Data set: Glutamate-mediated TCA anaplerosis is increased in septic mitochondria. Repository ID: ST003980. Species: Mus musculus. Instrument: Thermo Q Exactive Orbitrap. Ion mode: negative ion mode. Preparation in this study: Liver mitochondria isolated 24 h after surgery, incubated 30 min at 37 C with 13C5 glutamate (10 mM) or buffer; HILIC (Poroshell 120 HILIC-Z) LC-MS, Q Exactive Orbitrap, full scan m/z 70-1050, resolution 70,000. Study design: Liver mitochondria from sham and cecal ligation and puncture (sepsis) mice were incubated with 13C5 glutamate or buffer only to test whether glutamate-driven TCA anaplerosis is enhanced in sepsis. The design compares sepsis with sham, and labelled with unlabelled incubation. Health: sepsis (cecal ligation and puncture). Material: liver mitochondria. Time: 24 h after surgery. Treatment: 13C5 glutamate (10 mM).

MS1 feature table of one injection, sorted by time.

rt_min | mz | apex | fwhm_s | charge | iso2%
34.15 | 157.012 | 2.9e5 | 13 | - | -
34.15 | 364.952 | 2.1e5 | 16 | - | -
34.17 | 331.001 | 5.4e5 | 16 | - | -
34.17 | 529.275 | 4.9e5 | 16 | - | -
34.17 | 328.985 | 2.6e5 | 16 | - | -
34.17 | 443.015 | 2.3e5 | 16 | - | -
34.18 | 169.049 | 1.2e6 | 37 | 1 | -
34.18 | 277.029 | 8.2e5 | 21 | 1 | -
34.18 | 399.025 | 4.9e5 | 16 | 1 | -
34.19 | 263.013 | 1.8e6 | 23 | 1 | -
34.19 | 373.048 | 3.7e5 | 18 | - | -
34.19 | 611.278 | 3.0e5 | 15 | 1 | -
34.20 | 385.009 | 1.2e6 | 16 | 1 | -
34.20 | 525.018 | 3.2e5 | 16 | 1 | -
34.20 | 410.989 | 2.6e5 | 31 | - | -
34.20 | 549.016 | 2.6e5 | 14 | - | -
34.20 | 691.018 | 2.2e5 | 26 | - | -
34.21 | 467.013 | 5.6e5 | 16 | 1 | 83
34.21 | 347.012 | 5.1e5 | 40 | - | -
34.22 | 359.032 | 7.0e5 | 20 | 1 | -
34.22 | 413.004 | 5.2e5 | 20 | - | -
34.22 | 116.973 | 4.6e5 | 44 | - | -
34.22 | 143.992 | 3.9e5 | 22 | - | -
34.22 | 455.051 | 2.8e5 | 17 | - | -
34.22 | 583.024 | 2.5e5 | 15 | - | -
34.23 | 345.016 | 4.9e6 | 28 | 1 | -
34.23 | 441.036 | 4.8e5 | 19 | - | -
34.23 | 429.016 | 4.3e5 | 36 | - | -
34.23 | 607.021 | 2.4e5 | 16 | - | -
34.24 | 427.020 | 4.1e6 | 27 | - | -
34.24 | 551.011 | 3.9e5 | 21 | 1 | -
34.24 | 495.007 | 3.6e5 | 24 | - | -
34.24 | 747.027 | 2.8e5 | 16 | 1 | -
34.24 | 829.028 | 2.4e5 | 13 | - | -
34.24 | 633.014 | 2.3e5 | 17 | - | -
34.24 | 665.026 | 2.2e5 | 17 | - | -
34.27 | 333.055 | 6.2e5 | 30 | - | -
34.27 | 428.023 | 4.5e5 | 26 | 1 | 14
34.28 | 509.023 | 2.6e6 | 22 | 1 | 3
34.28 | 591.026 | 1.4e6 | 20 | 1 | -
34.28 | 731.033 | 1.0e6 | 20 | - | -
34.28 | 649.031 | 8.9e5 | 22 | 1 | -
34.28 | 567.029 | 8.8e5 | 23 | 1 | -
34.28 | 415.059 | 8.6e5 | 24 | - | -
34.28 | 673.028 | 6.4e5 | 20 | 1 | -
34.29 | 579.065 | 5.0e5 | 20 | - | -
34.29 | 485.026 | 4.4e5 | 25 | - | -
34.31 | 388.030 | 2.1e6 | 25 | - | -
34.31 | 306.027 | 1.4e6 | 28 | 1 | -
34.31 | 511.019 | 1.0e6 | 33 | 1 | -
34.31 | 523.039 | 3.1e5 | 21 | - | -
34.32 | 497.062 | 6.7e5 | 23 | 1 | -
34.32 | 757.025 | 5.2e5 | 23 | - | -
34.32 | 574.995 | 2.5e5 | 27 | - | -
34.32 | 732.036 | 2.1e5 | 20 | - | -
34.33 | 715.038 | 3.7e6 | 17 | 1 | -
34.33 | 675.024 | 8.3e5 | 26 | 1 | 7
34.33 | 813.034 | 7.2e5 | 20 | - | -
34.33 | 553.038 | 2.9e5 | 17 | - | -
34.33 | 755.030 | 2.4e5 | 17 | - | -
34.33 | 656.997 | 2.3e5 | 24 | - | -
34.34 | 797.039 | 1.8e6 | 16 | - | -
34.34 | 895.035 | 4.9e5 | 16 | 1 | 11
34.34 | 977.035 | 3.9e5 | 15 | 1 | -
34.34 | 661.067 | 3.9e5 | 19 | - | -
34.34 | 1043.041 | 2.5e5 | 15 | 1 | -
34.35 | 633.036 | 4.9e6 | 19 | 1 | 5
34.35 | 537.018 | 8.9e5 | 31 | 1 | -
34.35 | 619.021 | 6.0e5 | 24 | - | -
34.35 | 921.027 | 2.9e5 | 21 | 1 | -
34.35 | 880.044 | 2.7e5 | 15 | 1 | -
34.36 | 224.024 | 6.3e5 | 32 | - | -
34.37 | 743.069 | 3.1e5 | 17 | - | -
34.38 | 552.037 | 1.2e6 | 21 | - | -
34.38 | 879.040 | 9.4e5 | 16 | - | -
34.38 | 961.041 | 7.4e5 | 15 | - | -
34.38 | 798.043 | 4.4e5 | 16 | 1 | -
34.38 | 389.031 | 4.0e5 | 24 | - | -
34.39 | 701.023 | 5.4e5 | 24 | - | -
34.39 | 839.027 | 3.7e5 | 24 | 1 | -
34.39 | 783.024 | 2.5e5 | 23 | 1 | -
34.45 | 593.022 | 1.0e6 | 29 | - | -
34.45 | 362.982 | 2.6e5 | 34 | - | -
34.46 | 455.015 | 1.2e6 | 33 | 1 | -
34.47 | 127.001 | 1.9e6 | 45 | - | -
34.47 | 373.011 | 1.5e6 | 39 | - | -
34.47 | 291.008 | 9.4e5 | 42 | - | -
34.47 | 143.021 | 4.6e5 | 40 | - | -
34.62 | 209.005 | 4.1e5 | 50 | - | -
34.64 | 567.008 | 3.7e5 | 12 | - | -
34.64 | 649.010 | 2.6e5 | 12 | 1 | 12
34.65 | 485.005 | 6.3e5 | 14 | - | -
34.69 | 403.001 | 7.8e5 | 14 | - | -
34.70 | 156.991 | 5.6e5 | 25 | - | -
34.70 | 320.998 | 4.2e5 | 14 | - | -
34.85 | 529.039 | 6.7e5 | 7 | 1 | 10
34.85 | 611.042 | 2.8e5 | 6 | 1 | 13
34.86 | 365.033 | 2.6e6 | 9 | 1 | 13
34.86 | 447.036 | 2.0e6 | 8 | 1 | 14
34.87 | 507.045 | 7.4e5 | 7 | 1 | 26
